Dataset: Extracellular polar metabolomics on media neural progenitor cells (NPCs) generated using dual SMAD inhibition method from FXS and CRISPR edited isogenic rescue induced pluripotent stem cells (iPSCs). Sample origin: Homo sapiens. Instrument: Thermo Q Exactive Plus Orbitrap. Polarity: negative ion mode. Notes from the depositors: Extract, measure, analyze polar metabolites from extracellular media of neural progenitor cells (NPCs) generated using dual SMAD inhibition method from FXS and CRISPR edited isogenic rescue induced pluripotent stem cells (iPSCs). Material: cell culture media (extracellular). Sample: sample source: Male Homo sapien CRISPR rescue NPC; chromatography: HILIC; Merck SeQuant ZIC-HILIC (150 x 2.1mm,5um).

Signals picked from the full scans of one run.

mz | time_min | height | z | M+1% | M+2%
316.902 | 7.49 | 7.6e4 | - | - | -
223.028 | 7.49 | 6.5e4 | - | - | -
364.023 | 7.49 | 6.4e4 | - | - | -
333.011 | 7.49 | 6.3e4 | - | - | -
409.898 | 7.49 | 6.0e4 | - | - | -
275.935 | 7.49 | 1.9e5 | - | - | -
510.877 | 7.49 | 1.9e5 | - | - | -
267.035 | 7.49 | 1.1e5 | - | - | -
278.929 | 7.49 | 1.1e5 | - | - | -
396.865 | 7.49 | 1.1e5 | 1 | 31 | 17
192.087 | 7.51 | 6.0e5 | - | - | -
268.902 | 7.51 | 3.3e5 | - | - | -
259.921 | 7.51 | 2.0e5 | 1 | 9 | -
197.957 | 7.51 | 1.4e5 | - | - | -
78.958 | 7.51 | 1.2e5 | - | - | -
179.034 | 7.51 | 1.0e5 | - | - | -
280.104 | 7.51 | 9.5e4 | - | - | -
306.077 | 7.51 | 9.1e4 | - | - | -
441.000 | 7.51 | 8.7e4 | - | - | -
152.034 | 7.51 | 6.9e4 | - | - | -
284.049 | 7.51 | 7.2e5 | - | - | -
363.023 | 7.51 | 3.8e5 | - | - | -
270.899 | 7.51 | 1.5e5 | - | - | -
252.942 | 7.51 | 1.0e5 | - | - | -
295.050 | 7.51 | 9.6e4 | - | - | -
364.889 | 7.53 | 6.8e5 | 1 | 22 | 47
287.912 | 7.53 | 6.6e5 | 1 | 10 | 37
292.892 | 7.53 | 6.3e5 | - | - | -
246.057 | 7.53 | 5.9e5 | - | - | -
198.954 | 7.53 | 5.5e5 | - | - | -
234.921 | 7.53 | 5.2e5 | - | - | -
257.925 | 7.53 | 2.9e5 | - | - | -
248.054 | 7.53 | 2.3e5 | - | - | -
196.064 | 7.53 | 2.2e5 | - | - | -
484.880 | 7.53 | 1.9e5 | 1 | 25 | 15
207.067 | 7.53 | 1.8e5 | - | - | -
290.906 | 7.53 | 1.7e5 | - | - | -
346.879 | 7.53 | 1.6e5 | 1 | 27 | 48
293.891 | 7.53 | 1.2e5 | - | - | -
156.042 | 7.53 | 1.1e5 | - | - | -
126.902 | 7.53 | 1.0e5 | - | - | -
328.925 | 7.53 | 8.8e4 | - | - | -
268.801 | 7.53 | 7.9e4 | - | - | -
269.901 | 7.53 | 7.7e4 | - | - | -
102.018 | 7.53 | 7.7e4 | - | - | -
270.798 | 7.53 | 7.5e4 | - | - | -
224.040 | 7.53 | 6.7e4 | - | - | -
266.804 | 7.53 | 6.3e4 | - | - | -
346.891 | 7.54 | 6.0e5 | 1 | 16 | 44
304.063 | 7.54 | 4.0e5 | - | - | -
294.888 | 7.54 | 9.1e4 | - | - | -
511.876 | 7.54 | 5.9e4 | - | - | -
301.099 | 7.54 | 5.9e4 | - | - | -
144.869 | 7.56 | 6.4e5 | - | - | -
146.866 | 7.56 | 6.2e5 | - | - | -
370.869 | 7.56 | 4.3e5 | 1 | 26 | 20
148.863 | 7.56 | 2.0e5 | - | - | -
388.892 | 7.56 | 1.2e5 | 1 | 27 | -
295.025 | 7.56 | 6.4e4 | - | - | -
174.946 | 7.56 | 5.9e4 | - | - | -
297.047 | 7.56 | 5.9e4 | - | - | -
430.835 | 7.56 | 1.1e5 | 1 | 30 | 23
508.813 | 7.56 | 8.3e4 | 1 | 35 | -
91.029 | 7.58 | 6.7e5 | - | - | -
197.022 | 7.58 | 4.2e5 | - | - | -
135.029 | 7.58 | 2.5e5 | - | - | -
169.050 | 7.58 | 2.0e5 | - | - | -
199.061 | 7.58 | 1.9e5 | - | - | -
243.100 | 7.58 | 1.6e5 | - | - | -
232.084 | 7.58 | 1.6e5 | - | - | -
229.084 | 7.58 | 1.5e5 | - | - | -
131.044 | 7.58 | 1.3e5 | - | - | -
176.057 | 7.58 | 1.3e5 | - | - | -
240.089 | 7.58 | 1.2e5 | - | - | -
442.867 | 7.58 | 1.2e5 | - | - | -
170.045 | 7.58 | 9.4e4 | - | - | -
227.069 | 7.58 | 7.8e4 | - | - | -
249.024 | 7.58 | 6.8e4 | - | - | -
305.067 | 7.58 | 6.6e4 | - | - | -
282.111 | 7.58 | 6.5e4 | - | - | -
234.099 | 7.58 | 6.5e4 | - | - | -
260.787 | 7.58 | 6.4e4 | - | - | -
264.100 | 7.58 | 6.0e4 | - | - | -
97.180 | 7.58 | 6.0e4 | - | - | -
247.061 | 7.58 | 5.9e4 | - | - | -
279.039 | 7.59 | 1.1e5 | - | - | -
130.929 | 7.60 | 3.5e5 | - | - | -
105.018 | 7.60 | 3.5e5 | - | - | -
171.077 | 7.60 | 1.9e5 | - | - | -
86.939 | 7.60 | 1.5e5 | - | - | -
103.002 | 7.60 | 9.9e4 | - | - | -
161.841 | 7.60 | 8.5e4 | - | - | -
154.050 | 7.60 | 7.9e4 | - | - | -
318.010 | 7.61 | 3.3e5 | - | - | -
361.007 | 7.63 | 5.5e5 | - | - | -
118.903 | 7.63 | 3.1e5 | - | - | -
282.034 | 7.63 | 2.5e5 | - | - | -
136.890 | 7.63 | 2.4e5 | - | - | -
167.833 | 7.63 | 2.0e5 | - | - | -
130.035 | 7.63 | 1.7e5 | - | - | -
360.011 | 7.63 | 1.5e5 | - | - | -
121.032 | 7.63 | 1.5e5 | - | - | -
199.018 | 7.63 | 1.5e5 | - | - | -
120.900 | 7.63 | 1.3e5 | - | - | -
438.985 | 7.63 | 1.1e5 | - | - | -
172.035 | 7.63 | 8.8e4 | - | - | -
187.097 | 7.65 | 1.4e5 | - | - | -
368.124 | 7.65 | 1.2e5 | - | - | -
108.901 | 7.65 | 1.0e5 | - | - | -
180.033 | 7.65 | 9.5e4 | - | - | -
143.047 | 7.65 | 9.3e4 | - | - | -
152.034 | 7.65 | 8.4e4 | - | - | -
127.938 | 7.65 | 8.0e4 | - | - | -
138.055 | 7.65 | 7.5e4 | - | - | -
345.080 | 7.65 | 7.4e4 | - | - | -
158.081 | 7.65 | 6.6e4 | - | - | -
369.121 | 7.66 | 3.9e5 | 1 | 15 | 3
73.028 | 7.68 | 7.2e5 | - | - | -
187.108 | 7.68 | 1.3e5 | - | - | -
160.896 | 7.68 | 1.1e5 | - | - | -
205.159 | 7.68 | 1.1e5 | - | - | -
258.982 | 7.68 | 9.0e4 | - | - | -
111.055 | 7.68 | 7.9e4 | - | - | -
157.030 | 7.68 | 6.2e4 | - | - | -
141.018 | 7.70 | 4.3e5 | - | - | -
217.018 | 7.70 | 2.5e5 | - | - | -
217.021 | 7.70 | 1.6e5 | - | - | -
201.801 | 7.70 | 1.4e5 | - | - | -
294.013 | 7.70 | 1.3e5 | - | - | -
162.893 | 7.70 | 1.2e5 | - | - | -
211.973 | 7.70 | 1.1e5 | - | - | -
171.831 | 7.70 | 1.1e5 | - | - | -
132.041 | 7.70 | 1.0e5 | - | - | -
134.041 | 7.70 | 7.4e4 | - | - | -
260.980 | 7.70 | 8.6e4 | - | - | -
276.997 | 7.72 | 1.7e5 | - | - | -
135.030 | 7.72 | 1.6e5 | - | - | -
171.102 | 7.72 | 1.2e5 | - | - | -
170.832 | 7.72 | 1.2e5 | - | - | -
165.066 | 7.72 | 9.3e4 | - | - | -
205.035 | 7.72 | 7.0e4 | - | - | -
94.950 | 7.72 | 6.3e4 | - | - | -
215.043 | 7.75 | 6.2e5 | - | - | -
257.819 | 7.75 | 6.0e5 | - | - | -
255.822 | 7.75 | 5.2e5 | - | - | -
259.816 | 7.75 | 1.7e5 | - | - | -
215.055 | 7.75 | 1.5e5 | - | - | -
221.842 | 7.75 | 6.3e4 | - | - | -
275.000 | 7.77 | 4.8e5 | - | - | -
239.023 | 7.77 | 3.7e5 | 1 | 4 | -
215.134 | 7.77 | 1.6e5 | - | - | -
176.009 | 7.77 | 1.3e5 | - | - | -
303.921 | 7.77 | 1.0e5 | - | - | -
154.959 | 7.77 | 8.5e4 | - | - | -
305.918 | 7.77 | 7.7e4 | - | - | -
154.050 | 7.77 | 7.2e4 | - | - | -
167.057 | 7.77 | 6.6e4 | - | - | -
94.974 | 7.77 | 6.5e4 | - | - | -
257.033 | 7.78 | 1.6e5 | - | - | -
339.898 | 7.78 | 5.8e4 | - | - | -
91.029 | 7.79 | 7.0e5 | - | - | -
159.067 | 7.79 | 4.8e5 | - | - | -
382.075 | 7.79 | 3.2e5 | 1 | 18 | -
94.983 | 7.79 | 1.9e5 | - | - | -
135.055 | 7.79 | 1.8e5 | - | - | -
116.024 | 7.79 | 1.4e5 | - | - | -
158.035 | 7.79 | 1.3e5 | - | - | -
156.056 | 7.79 | 1.3e5 | - | - | -
176.057 | 7.79 | 1.2e5 | - | - | -
200.041 | 7.79 | 1.1e5 | - | - | -
120.019 | 7.79 | 1.1e5 | - | - | -
158.071 | 7.79 | 1.0e5 | - | - | -
174.066 | 7.79 | 9.3e4 | - | - | -
215.063 | 7.79 | 7.9e4 | - | - | -
155.045 | 7.79 | 7.5e4 | - | - | -
256.989 | 7.79 | 7.5e4 | - | - | -
102.018 | 7.79 | 7.0e4 | - | - | -
162.030 | 7.79 | 6.8e4 | - | - | -
232.061 | 7.79 | 6.1e4 | - | - | -
148.051 | 7.82 | 6.6e5 | - | - | -
133.051 | 7.82 | 6.3e5 | - | - | -
122.035 | 7.82 | 5.6e5 | - | - | -
186.078 | 7.82 | 4.0e5 | - | - | -
147.067 | 7.82 | 3.9e5 | - | - | -
82.040 | 7.82 | 3.8e5 | - | - | -
107.024 | 7.82 | 3.6e5 | - | - | -
108.019 | 7.82 | 3.4e5 | - | - | -
177.077 | 7.82 | 2.9e5 | - | - | -
162.066 | 7.82 | 2.9e5 | - | - | -
110.035 | 7.82 | 2.8e5 | - | - | -
172.062 | 7.82 | 2.7e5 | - | - | -
160.051 | 7.82 | 2.6e5 | - | - | -
144.056 | 7.82 | 2.5e5 | - | - | -
214.073 | 7.82 | 2.4e5 | - | - | -
212.020 | 7.82 | 2.2e5 | - | - | -
146.035 | 7.82 | 2.2e5 | - | - | -
119.024 | 7.82 | 1.9e5 | - | - | -
114.018 | 7.82 | 1.8e5 | - | - | -
185.082 | 7.82 | 1.8e5 | - | - | -
233.043 | 7.82 | 1.8e5 | - | - | -
161.082 | 7.82 | 1.5e5 | - | - | -
138.066 | 7.82 | 1.5e5 | - | - | -
188.057 | 7.82 | 1.5e5 | - | - | -
166.061 | 7.82 | 1.4e5 | - | - | -
148.062 | 7.82 | 1.4e5 | - | - | -
205.072 | 7.82 | 1.3e5 | - | - | -
138.018 | 7.82 | 1.3e5 | - | - | -
196.062 | 7.82 | 1.3e5 | - | - | -
200.093 | 7.82 | 1.2e5 | - | - | -
162.077 | 7.82 | 1.2e5 | - | - | -
204.088 | 7.82 | 1.2e5 | - | - | -
177.040 | 7.82 | 1.2e5 | - | - | -
200.057 | 7.82 | 1.2e5 | - | - | -
150.030 | 7.82 | 1.2e5 | - | - | -
111.055 | 7.82 | 1.2e5 | - | - | -
178.061 | 7.82 | 1.1e5 | - | - | -
135.019 | 7.82 | 1.1e5 | - | - | -
169.051 | 7.82 | 1.1e5 | - | - | -
214.933 | 7.82 | 1.0e5 | - | - | -
191.057 | 7.82 | 1.0e5 | - | - | -
191.093 | 7.82 | 1.0e5 | - | - | -
96.055 | 7.82 | 1.0e5 | - | - | -
135.066 | 7.82 | 9.9e4 | - | - | -
165.066 | 7.82 | 9.0e4 | - | - | -
103.998 | 7.82 | 8.6e4 | - | - | -
370.987 | 7.82 | 8.2e4 | - | - | -
185.111 | 7.82 | 8.1e4 | - | - | -
235.040 | 7.82 | 6.6e4 | - | - | -
295.014 | 7.82 | 6.1e4 | - | - | -
157.051 | 7.84 | 6.5e5 | - | - | -
130.040 | 7.84 | 5.9e5 | - | - | -
154.054 | 7.84 | 2.7e5 | - | - | -
72.008 | 7.84 | 2.7e5 | - | - | -
213.089 | 7.84 | 2.5e5 | - | - | -
210.078 | 7.84 | 2.4e5 | - | - | -
201.077 | 7.84 | 1.4e5 | - | - | -
158.046 | 7.84 | 1.3e5 | - | - | -
133.059 | 7.84 | 1.3e5 | - | - | -
240.089 | 7.84 | 1.3e5 | - | - | -
199.073 | 7.84 | 1.3e5 | - | - | -
142.040 | 7.84 | 1.2e5 | - | - | -
295.103 | 7.84 | 1.1e5 | - | - | -
132.019 | 7.84 | 1.0e5 | - | - | -
215.049 | 7.84 | 1.0e5 | - | - | -
165.077 | 7.84 | 1.0e5 | - | - | -
203.056 | 7.84 | 9.9e4 | - | - | -
292.016 | 7.84 | 7.0e4 | - | - | -
331.114 | 7.85 | 4.9e5 | - | - | -
306.100 | 7.85 | 8.6e4 | - | - | -
366.049 | 7.85 | 8.0e4 | - | - | -
211.076 | 7.87 | 5.9e5 | - | - | -
176.043 | 7.87 | 3.8e5 | - | - | -
138.055 | 7.87 | 1.0e5 | - | - | -
157.086 | 7.87 | 9.1e4 | - | - | -
266.116 | 7.87 | 7.9e4 | - | - | -
340.070 | 7.87 | 7.2e4 | - | - | -
139.003 | 7.87 | 7.0e4 | - | - | -
97.028 | 7.89 | 7.1e5 | - | - | -
141.018 | 7.89 | 4.5e5 | - | - | -
160.060 | 7.89 | 4.5e5 | - | - | -
215.022 | 7.89 | 3.9e5 | - | - | -
280.104 | 7.89 | 3.0e5 | - | - | -
164.071 | 7.89 | 1.3e5 | - | - | -
123.901 | 7.89 | 1.1e5 | - | - | -
171.138 | 7.89 | 1.1e5 | - | - | -
328.028 | 7.89 | 1.0e5 | - | - | -
332.118 | 7.89 | 9.8e4 | - | - | -
152.034 | 7.89 | 8.3e4 | - | - | -
365.052 | 7.89 | 1.1e5 | - | - | -
110.071 | 7.91 | 6.7e5 | - | - | -
155.058 | 7.91 | 5.8e5 | - | - | -
140.071 | 7.91 | 1.6e5 | - | - | -
376.082 | 7.91 | 1.4e5 | - | - | -
394.092 | 7.91 | 1.4e5 | 1 | 30 | -
412.103 | 7.91 | 1.2e5 | - | - | -
335.129 | 7.91 | 1.2e5 | - | - | -
236.052 | 7.91 | 1.0e5 | - | - | -
227.992 | 7.91 | 8.3e4 | - | - | -
340.125 | 7.91 | 5.9e4 | - | - | -
137.035 | 7.94 | 6.1e5 | - | - | -
189.077 | 7.94 | 3.8e5 | - | - | -
110.035 | 7.94 | 3.5e5 | - | - | -
215.024 | 7.94 | 3.1e5 | - | - | -
97.039 | 7.94 | 2.1e5 | - | - | -
138.066 | 7.94 | 1.9e5 | - | - | -
152.046 | 7.94 | 1.7e5 | - | - | -
182.056 | 7.94 | 1.5e5 | - | - | -
180.033 | 7.94 | 1.2e5 | - | - | -
174.954 | 7.94 | 1.1e5 | - | - | -
244.083 | 7.94 | 1.1e5 | - | - | -
152.071 | 7.94 | 1.1e5 | - | - | -
122.071 | 7.94 | 1.1e5 | - | - | -
246.099 | 7.94 | 9.2e4 | - | - | -
170.081 | 7.94 | 9.0e4 | - | - | -
187.097 | 7.94 | 9.0e4 | - | - | -
194.905 | 7.94 | 7.4e4 | - | - | -
251.071 | 7.94 | 6.9e4 | - | - | -
262.093 | 7.94 | 1.4e5 | 1 | 9 | -
232.028 | 7.94 | 9.3e4 | - | - | -
196.072 | 7.96 | 7.2e5 | - | - | -
152.001 | 7.96 | 4.4e5 | - | - | -
120.995 | 7.96 | 2.5e5 | - | - | -
212.075 | 7.96 | 1.3e5 | - | - | -
463.094 | 7.96 | 1.2e5 | 1 | 34 | -
180.041 | 7.96 | 1.1e5 | - | - | -
205.159 | 7.96 | 1.0e5 | - | - | -
146.024 | 7.96 | 8.8e4 | - | - | -
165.039 | 7.98 | 7.3e5 | - | - | -
106.980 | 7.98 | 5.7e5 | - | - | -
169.097 | 7.98 | 4.5e5 | - | - | -
417.188 | 7.98 | 2.1e5 | 1 | 22 | -
242.052 | 7.98 | 1.9e5 | - | - | -
153.030 | 7.98 | 1.5e5 | - | - | -
298.990 | 7.98 | 1.5e5 | - | - | -
370.113 | 7.98 | 1.4e5 | - | - | -
173.957 | 7.98 | 1.2e5 | - | - | -
153.016 | 7.98 | 1.2e5 | - | - | -
139.039 | 7.98 | 1.2e5 | - | - | -
280.979 | 7.98 | 9.4e4 | - | - | -
157.013 | 7.98 | 8.0e4 | - | - | -
238.083 | 7.98 | 7.6e4 | - | - | -
496.179 | 7.98 | 6.1e4 | - | - | -
282.033 | 7.99 | 2.1e5 | - | - | -
349.162 | 7.99 | 1.6e5 | 1 | 20 | -
90.026 | 8.01 | 4.6e5 | - | - | -
221.012 | 8.01 | 2.9e5 | - | - | -
132.037 | 8.01 | 2.0e5 | - | - | -
166.017 | 8.01 | 2.0e5 | - | - | -
110.974 | 8.01 | 1.8e5 | - | - | -
139.006 | 8.01 | 1.8e5 | - | - | -
268.104 | 8.01 | 1.4e5 | - | - | -
140.034 | 8.01 | 1.4e5 | - | - | -
316.115 | 8.01 | 1.2e5 | - | - | -
226.083 | 8.01 | 1.1e5 | - | - | -
197.092 | 8.01 | 9.2e4 | - | - | -
239.035 | 8.01 | 8.0e4 | - | - | -
363.004 | 8.01 | 8.0e4 | - | - | -
250.948 | 8.01 | 6.9e4 | - | - | -
383.065 | 8.01 | 7.0e5 | 1 | 15 | 3
283.030 | 8.01 | 6.5e5 | - | - | -
293.176 | 8.01 | 3.5e5 | 1 | 16 | -
265.148 | 8.01 | 2.8e5 | - | - | -
74.023 | 8.03 | 7.1e5 | - | - | -
118.979 | 8.03 | 5.7e5 | - | - | -
546.173 | 8.03 | 5.5e5 | - | - | -
148.990 | 8.03 | 4.9e5 | - | - | -
154.946 | 8.03 | 4.9e5 | - | - | -
417.155 | 8.03 | 3.0e5 | - | - | -
135.011 | 8.03 | 1.8e5 | - | - | -
220.101 | 8.03 | 1.7e5 | 1 | 24 | -
163.049 | 8.03 | 1.7e5 | - | - | -
141.003 | 8.03 | 1.6e5 | - | - | -
269.088 | 8.03 | 1.4e5 | - | - | -
230.104 | 8.03 | 1.3e5 | - | - | -
137.939 | 8.03 | 1.2e5 | - | - | -
267.066 | 8.03 | 1.2e5 | - | - | -
169.050 | 8.03 | 1.1e5 | - | - | -
514.284 | 8.03 | 9.9e4 | - | - | -
280.095 | 8.03 | 9.5e4 | - | - | -
258.100 | 8.03 | 9.1e4 | - | - | -
220.083 | 8.03 | 8.7e4 | - | - | -
154.959 | 8.03 | 8.7e4 | - | - | -
298.105 | 8.03 | 7.8e4 | - | - | -
372.151 | 8.03 | 7.8e4 | - | - | -
239.077 | 8.03 | 6.9e4 | - | - | -
242.068 | 8.03 | 6.7e4 | - | - | -
231.099 | 8.03 | 6.6e4 | - | - | -
281.108 | 8.03 | 6.2e4 | - | - | -
226.093 | 8.03 | 5.9e4 | - | - | -
427.072 | 8.04 | 9.6e4 | - | - | -
340.203 | 8.04 | 8.8e4 | - | - | -
262.083 | 8.04 | 8.4e4 | - | - | -
264.100 | 8.04 | 6.5e4 | - | - | -
438.985 | 8.04 | 6.3e4 | - | - | -
130.040 | 8.05 | 6.7e5 | - | - | -
99.007 | 8.05 | 5.3e5 | - | - | -
72.016 | 8.05 | 4.1e5 | - | - | -
99.044 | 8.05 | 3.6e5 | - | - | -
490.978 | 8.05 | 2.9e5 | 1 | 23 | -
177.077 | 8.05 | 2.9e5 | - | - | -
225.061 | 8.05 | 2.8e5 | - | - | -
110.035 | 8.05 | 2.5e5 | - | - | -
127.039 | 8.05 | 2.0e5 | - | - | -
172.991 | 8.05 | 1.2e5 | - | - | -
251.105 | 8.05 | 1.1e5 | - | - | -
193.035 | 8.05 | 8.1e4 | - | - | -
229.072 | 8.05 | 5.9e4 | - | - | -
322.113 | 8.06 | 3.1e5 | - | - | -
367.129 | 8.06 | 2.2e5 | - | - | -
307.084 | 8.06 | 1.4e5 | - | - | -
523.060 | 8.06 | 8.0e4 | - | - | -
195.050 | 8.08 | 3.4e5 | - | - | -
360.011 | 8.08 | 2.1e5 | - | - | -
81.033 | 8.08 | 2.0e5 | - | - | -
335.095 | 8.08 | 1.3e5 | - | - | -
227.093 | 8.08 | 1.0e5 | - | - | -
234.088 | 8.08 | 7.1e4 | - | - | -
365.090 | 8.08 | 6.6e4 | - | - | -
369.077 | 8.08 | 6.4e4 | - | - | -
367.150 | 8.08 | 6.4e4 | - | - | -
